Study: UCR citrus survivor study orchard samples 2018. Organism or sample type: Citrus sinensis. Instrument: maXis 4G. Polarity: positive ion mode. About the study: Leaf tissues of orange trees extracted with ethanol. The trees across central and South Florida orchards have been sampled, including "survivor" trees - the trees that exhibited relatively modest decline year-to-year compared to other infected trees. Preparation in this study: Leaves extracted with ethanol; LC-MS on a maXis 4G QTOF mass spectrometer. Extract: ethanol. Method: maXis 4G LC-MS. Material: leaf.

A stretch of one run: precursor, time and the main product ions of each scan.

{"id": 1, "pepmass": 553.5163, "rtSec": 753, "peak_list": {"262.3133": 81, "263.3166": 18, "280.3288": 12, "313.2528": 21, "504.5916": 9, "516.5982": 31, "517.6008": 12, "534.6106": 80, "535.6151": 31, "553.5161": 100}}

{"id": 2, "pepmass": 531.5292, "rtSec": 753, "peak_list": {"85.1203": 20, "105.0248": 100, "123.0379": 16, "262.3132": 79, "273.2522": 20, "291.2650": 29, "345.2889": 42, "504.5934": 14, "529.5761": 18, "531.5288": 86}}

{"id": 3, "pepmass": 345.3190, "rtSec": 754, "peak_list": {"81.0506": 51, "95.0664": 22, "109.1281": 26, "123.0713": 32, "125.0857": 77, "135.1467": 22, "183.1430": 20, "243.2288": 100, "343.2035": 22, "345.3174": 46}}

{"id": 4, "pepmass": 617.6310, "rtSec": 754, "peak_list": {"109.1244": 2, "146.0238": 2, "164.1211": 2, "251.1832": 3, "322.0900": 2, "411.3625": 4, "447.4903": 2, "615.6185": 16, "615.7249": 20, "617.6310": 100}}

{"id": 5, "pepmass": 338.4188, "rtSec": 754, "peak_list": {"83.1036": 47, "95.1081": 46, "97.0871": 40, "107.1165": 44, "142.1532": 72, "151.1758": 42, "172.1688": 47, "179.1184": 57, "211.1179": 54, "321.3807": 100}}

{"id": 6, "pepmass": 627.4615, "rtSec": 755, "peak_list": {"159.1162": 5, "178.0518": 7, "257.1582": 5, "315.1928": 21, "316.1988": 9, "371.2233": 17, "464.3191": 6, "574.4777": 4, "625.6252": 6, "627.4645": 100}}

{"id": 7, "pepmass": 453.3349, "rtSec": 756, "peak_list": {"123.1201": 4, "187.0373": 100, "188.0402": 5, "205.0440": 5, "223.1016": 4, "235.1331": 4, "436.4276": 4, "451.1790": 5, "451.2301": 12, "453.3334": 100}}

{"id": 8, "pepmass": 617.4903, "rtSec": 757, "peak_list": {"147.1165": 2, "173.1339": 1, "260.1747": 3, "600.4794": 2, "614.4927": 1, "615.2782": 2, "615.3541": 2, "615.4807": 3, "615.5806": 4, "617.4910": 100}}

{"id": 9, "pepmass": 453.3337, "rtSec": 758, "peak_list": {"131.0483": 3, "169.0987": 3, "187.0129": 3, "187.0371": 52, "195.0954": 4, "205.0488": 5, "229.0803": 5, "263.1634": 3, "323.1452": 4, "453.3358": 100}}

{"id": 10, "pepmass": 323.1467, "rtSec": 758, "peak_list": {"183.0819": 9, "239.0706": 9, "241.0545": 9, "265.0818": 10, "281.0793": 36, "282.0817": 16, "285.1106": 20, "297.1169": 9, "321.1295": 9, "323.1482": 100}}

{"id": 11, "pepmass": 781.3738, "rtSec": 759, "peak_list": {"217.1196": 44, "402.1930": 32, "615.4875": 35, "659.5242": 57, "697.2769": 44, "712.3011": 70, "778.5818": 37, "779.4937": 33, "779.5801": 36, "781.3765": 100}}

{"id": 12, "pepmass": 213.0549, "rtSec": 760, "peak_list": {"116.9738": 15, "135.0803": 11, "157.0648": 12, "171.0141": 11, "171.0837": 12, "185.0613": 11, "186.0578": 11, "191.9569": 13, "197.0980": 13, "213.0520": 100}}
